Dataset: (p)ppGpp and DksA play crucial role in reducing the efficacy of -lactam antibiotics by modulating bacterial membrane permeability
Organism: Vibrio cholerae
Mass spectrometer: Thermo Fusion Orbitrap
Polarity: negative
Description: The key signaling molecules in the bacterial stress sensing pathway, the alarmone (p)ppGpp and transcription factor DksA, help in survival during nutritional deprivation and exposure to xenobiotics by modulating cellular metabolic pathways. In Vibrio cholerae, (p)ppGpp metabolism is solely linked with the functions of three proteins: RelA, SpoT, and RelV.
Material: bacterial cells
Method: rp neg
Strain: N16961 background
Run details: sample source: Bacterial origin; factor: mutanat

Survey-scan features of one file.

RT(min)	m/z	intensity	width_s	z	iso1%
7.28	234.9119	4.7e3	90	-	-
7.28	718.8558	4.0e3	18	-	-
7.28	352.8538	3.8e3	12	-	-
7.28	141.0183	3.5e3	16	-	-
7.31	154.9741	2.8e4	121	-	-
7.31	91.0142	1.5e4	34	-	-
7.31	553.8745	4.6e3	25	-	-
7.31	289.9343	3.9e3	19	-	-
7.34	101.0242	3.1e4	103	-	-
7.34	187.0612	7.5e3	21	-	-
7.34	174.8287	4.8e3	9	-	-
7.34	528.8430	4.6e3	27	-	-
7.34	172.9413	3.8e3	16	-	-
7.34	91.0545	3.2e3	21	-	-
7.37	251.0596	1.2e4	7	-	-
7.37	382.5506	4.5e3	16	-	-
7.37	173.1182	4.4e3	41	-	-
7.37	485.8872	4.4e3	55	-	-
7.37	239.9875	4.3e3	34	-	-
7.37	130.9790	4.2e3	19	-	-
7.37	141.8680	3.7e3	11	-	-
7.37	150.9468	3.2e3	27	-	-
7.40	225.9267	9.0e3	186	-	-
7.40	396.9215	4.0e3	16	-	-
7.40	303.8962	3.8e3	14	-	-
7.40	245.8930	3.5e3	23	-	-
7.40	76.9878	3.3e3	19	-	-
7.40	389.8920	3.2e3	18	-	-
7.43	456.8617	4.9e3	34	-	-
7.43	233.8612	4.1e3	27	-	-
7.43	248.8872	3.9e3	23	-	-
7.43	130.9575	3.7e3	12	-	-
7.43	131.9843	3.5e3	14	-	-
7.43	128.9495	3.4e3	21	-	-
7.46	186.1136	3.1e4	5	-	-
7.46	755.4249	8.9e3	11	-	-
7.46	114.9896	8.8e3	18	-	-
7.46	149.0243	5.6e3	161	-	-
7.46	548.8739	5.0e3	53	-	-
7.46	201.8893	4.3e3	9	-	-
7.49	178.9489	8.5e3	108	-	-
7.49	480.8863	6.9e3	60	-	-
7.49	150.9987	5.3e3	37	-	-
7.49	205.0094	3.7e3	11	-	-
7.49	566.9035	3.6e3	14	-	-
7.52	175.9687	1.9e4	275	-	-
7.52	332.9221	8.1e3	161	-	-
7.52	147.9700	6.0e3	41	-	-
7.52	598.8542	5.0e3	39	-	-
7.55	180.9893	2.5e4	18	-	-
7.55	280.9385	7.9e3	195	-	-
7.55	226.9093	4.4e3	11	-	-
7.55	381.8681	4.3e3	42	-	-
7.55	369.0190	3.4e3	11	-	-
7.55	435.8940	3.3e3	14	-	-
7.58	146.9385	3.3e4	171	-	-
7.58	208.9366	1.6e4	200	-	-
7.58	247.1189	1.2e4	7	-	-
7.58	468.8969	6.0e3	113	-	-
7.58	90.7736	5.1e3	35	-	-
7.58	136.8630	5.1e3	39	-	-
7.58	524.8488	3.2e3	19	-	-
7.61	134.0471	2.9e4	108	-	-
7.61	91.2350	5.7e3	23	-	-
7.61	126.9791	4.6e3	55	-	-
7.61	330.8994	3.3e3	21	-	-
7.64	90.9952	1.1e4	57	-	-
7.64	260.0046	6.6e3	71	-	-
7.64	264.9917	5.5e3	27	-	-
7.64	146.9437	3.1e3	12	-	-
7.67	229.1559	2.4e4	9	-	-
7.67	140.9860	1.6e4	296	-	-
7.67	276.9241	7.8e3	60	-	-
7.67	264.9346	7.6e3	159	-	-
7.67	265.0106	6.8e3	21	-	-
7.67	402.8854	4.1e3	16	-	-
7.67	325.9882	3.9e3	9	-	-
7.67	156.9296	3.9e3	25	-	-
7.67	615.8447	3.6e3	27	-	-
7.67	218.9345	3.5e3	14	-	-
7.67	355.0037	3.5e3	11	-	-
7.70	233.1548	1.2e4	344	-	-
7.70	233.0017	8.0e3	25	-	-
7.70	199.0976	7.2e3	25	-	-
7.70	118.9924	5.6e3	97	-	-
7.70	476.8746	5.1e3	48	-	-
7.70	339.8779	4.5e3	12	-	-
7.70	311.9347	3.3e3	12	-	-
7.72	144.0454	2.1e4	5	-	-
7.75	154.9741	2.7e4	51	-	-
7.75	219.0306	1.2e4	11	-	-
7.75	249.9051	5.7e3	78	-	-
7.75	277.9906	5.5e3	18	-	-
7.75	135.0450	4.7e3	16	-	-
7.75	464.8786	3.8e3	12	-	-
7.78	195.0639	2.3e4	5	-	-
7.78	228.9941	1.4e4	41	-	-
7.78	245.9844	6.9e3	37	-	-
7.78	151.0399	5.4e3	28	-	-
7.78	457.8798	4.6e3	21	-	-
7.78	197.0819	4.5e3	9	-	-
7.81	138.0195	3.0e4	11	-	-
7.81	497.3347	2.5e4	5	-	-
7.81	188.9980	1.1e4	78	-	-
7.81	229.0105	7.0e3	14	-	-
7.81	347.1349	6.7e3	7	-	-
7.81	163.8973	5.6e3	19	-	-
7.81	215.0925	4.9e3	23	-	-
7.81	186.9823	4.5e3	18	-	-
7.81	233.8612	4.4e3	14	-	-
7.81	147.0297	4.4e3	11	-	-
7.84	157.0869	1.3e4	34	-	-
7.84	204.9567	9.4e3	94	-	-
7.84	544.8622	4.7e3	16	-	-
7.84	229.9373	3.6e3	16	-	-
7.87	198.9999	1.3e4	27	-	-
7.87	285.0006	9.5e3	69	-	-
7.87	656.8857	5.3e3	66	-	-
7.87	321.9045	4.7e3	19	-	-
7.87	215.0137	3.9e3	11	-	-
7.90	231.9436	1.5e4	184	-	-
7.90	530.8667	9.4e3	69	-	-
7.90	521.8549	7.9e3	46	-	-
7.90	127.0763	7.7e3	14	-	-
7.90	200.9980	5.8e3	83	-	-
7.90	492.8991	4.8e3	37	-	-
7.90	217.9525	4.8e3	14	-	-
7.90	589.8425	4.6e3	23	-	-
7.93	168.0301	1.2e4	16	-	-
7.93	191.0137	1.0e4	94	-	-
7.93	196.9843	1.0e4	37	-	-
7.93	367.9185	5.7e3	28	-	-
7.93	297.0169	5.3e3	25	-	-
7.93	267.0099	5.2e3	57	-	-
7.93	261.0002	4.8e3	9	-	-
7.96	350.9284	1.8e4	170	-	-
7.96	340.8996	1.0e4	133	-	-
7.96	169.0081	5.6e3	21	-	-
7.96	644.8514	5.3e3	73	-	-
7.96	174.8289	4.9e3	44	-	-
7.96	234.9836	3.4e3	18	-	-
7.99	269.1033	2.6e4	5	-	-
7.99	269.0056	9.6e3	80	-	-
7.99	479.8691	6.3e3	158	-	-
7.99	229.1083	5.7e3	12	-	-
7.99	201.1132	5.2e3	28	-	-
7.99	103.9200	4.0e3	41	-	-
7.99	274.0203	3.6e3	9	-	-
8.02	227.0926	8.1e3	11	-	-
8.02	224.9992	7.6e3	51	-	-
8.02	453.8674	7.4e3	73	-	-
8.02	315.8777	5.5e3	67	-	-
8.02	320.8865	4.5e3	90	-	-
8.05	221.0043	1.3e4	64	-	-
8.05	242.9898	8.4e3	48	-	-
8.05	438.8741	5.8e3	152	-	-
8.05	150.9996	4.6e3	16	-	-
8.08	223.0200	1.9e4	62	-	-
8.08	216.9930	1.5e4	14	-	-
8.08	152.9968	1.3e4	18	-	-
8.08	289.0120	1.2e4	59	-	-
8.08	236.9793	1.2e4	53	-	-
8.08	143.0712	1.1e4	436	-	-
8.08	146.9874	8.2e3	21	-	-
8.08	172.9578	7.0e3	105	-	-
8.08	343.9788	6.8e3	43	-	-
8.08	290.9712	5.9e3	27	-	-
8.08	325.9883	5.4e3	19	-	-
8.08	222.9836	5.3e3	62	-	-
8.08	198.9316	5.1e3	41	-	-
8.08	245.8932	5.0e3	11	-	-
8.08	155.0712	4.6e3	27	-	-
8.11	173.0031	1.1e4	44	-	-
8.11	288.9367	9.1e3	71	-	-
8.11	159.0074	8.5e3	103	-	-
8.11	370.8868	6.9e3	83	-	-
8.11	147.9700	4.6e3	25	-	-
8.14	610.4189	2.4e4	7	-	-
8.14	286.9962	2.4e4	66	-	-
8.14	183.0047	1.7e4	7	-	-
8.14	153.0556	1.6e4	7	-	-
8.14	254.9899	1.1e4	67	-	-
8.14	154.9924	7.8e3	62	-	-
8.14	237.0357	7.4e3	39	-	-
8.14	224.9793	7.3e3	30	-	-
8.14	566.9036	4.1e3	32	-	-
8.17	211.0000	2.5e4	75	-	-
8.17	294.9822	2.2e4	9	-	-
8.17	297.1345	1.9e4	11	-	-
8.17	385.8800	1.0e4	78	-	-
8.17	485.8873	5.5e3	37	-	-
8.20	317.1144	1.7e4	12	-	-
8.20	287.0325	1.5e4	69	-	-
8.20	292.0064	1.2e4	62	-	-
8.20	554.8909	7.5e3	89	-	-
8.20	199.0976	6.0e3	20	-	-
8.20	248.9793	5.9e3	11	-	-
8.20	163.8973	4.6e3	14	-	-
8.20	269.0420	4.6e3	9	-	-
8.20	336.0126	4.2e3	34	-	-
